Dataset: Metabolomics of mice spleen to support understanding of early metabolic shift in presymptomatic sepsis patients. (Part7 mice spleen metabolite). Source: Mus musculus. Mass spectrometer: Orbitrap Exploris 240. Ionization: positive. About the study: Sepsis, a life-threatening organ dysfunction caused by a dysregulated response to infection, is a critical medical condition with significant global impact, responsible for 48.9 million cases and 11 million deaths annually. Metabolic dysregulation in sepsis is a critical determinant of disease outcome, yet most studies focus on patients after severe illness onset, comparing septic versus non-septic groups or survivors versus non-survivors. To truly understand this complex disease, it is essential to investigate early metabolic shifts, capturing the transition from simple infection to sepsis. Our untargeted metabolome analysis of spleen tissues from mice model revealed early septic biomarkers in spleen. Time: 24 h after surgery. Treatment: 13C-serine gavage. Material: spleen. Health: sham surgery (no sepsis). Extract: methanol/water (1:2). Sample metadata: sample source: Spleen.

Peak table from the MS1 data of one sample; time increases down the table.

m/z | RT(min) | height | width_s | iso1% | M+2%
290.135 | 4.81 | 4.4e5 | 3 | - | -
288.203 | 4.81 | 3.6e5 | 3 | - | -
229.155 | 4.81 | 2.0e5 | 3 | - | -
675.331 | 4.81 | 1.7e5 | 3 | - | -
417.222 | 4.82 | 6.5e5 | 3 | 36 | -
236.128 | 4.82 | 3.1e5 | 8 | 16 | -
359.723 | 4.82 | 2.1e5 | 3 | - | -
485.326 | 4.82 | 2.0e5 | 3 | 55 | -
407.207 | 4.82 | 1.5e5 | 3 | - | -
215.103 | 4.83 | 1.3e6 | 4 | 9 | -
592.655 | 4.83 | 1.1e6 | 3 | 92 | -
384.188 | 4.83 | 4.7e5 | 3 | 17 | -
261.090 | 4.83 | 1.8e5 | 3 | - | -
404.250 | 4.83 | 1.7e5 | 3 | - | -
279.101 | 4.83 | 1.6e5 | 3 | - | -
400.230 | 4.84 | 1.4e5 | 3 | - | -
301.205 | 4.85 | 4.3e5 | 3 | - | -
311.124 | 4.85 | 3.7e5 | 3 | - | -
318.177 | 4.85 | 2.8e5 | 2 | - | -
416.262 | 4.85 | 2.2e5 | 3 | - | -
315.646 | 4.85 | 1.9e5 | 3 | - | -
104.071 | 4.85 | 1.4e5 | 5 | - | -
205.118 | 4.86 | 5.7e5 | 4 | 10 | -
222.656 | 4.86 | 3.5e5 | 3 | 19 | -
237.163 | 4.86 | 1.5e5 | 3 | - | -
445.733 | 4.87 | 1.6e6 | 3 | 44 | -
306.166 | 4.87 | 1.6e6 | 3 | 13 | -
366.693 | 4.87 | 8.3e5 | 3 | 38 | -
252.159 | 4.87 | 8.3e5 | 7 | 15 | -
477.249 | 4.87 | 4.7e5 | 3 | - | -
517.160 | 4.87 | 3.4e5 | 3 | - | -
270.145 | 4.87 | 2.3e5 | 3 | - | -
288.155 | 4.87 | 2.0e5 | 3 | - | -
345.213 | 4.87 | 1.9e5 | 3 | - | -
187.108 | 4.87 | 1.7e5 | 3 | - | -
275.125 | 4.87 | 1.7e5 | 3 | - | -
424.206 | 4.89 | 2.2e5 | 3 | 39 | -
375.235 | 4.89 | 1.6e5 | 3 | - | -
603.262 | 4.90 | 4.7e5 | 3 | - | -
431.261 | 4.90 | 3.4e5 | 3 | - | -
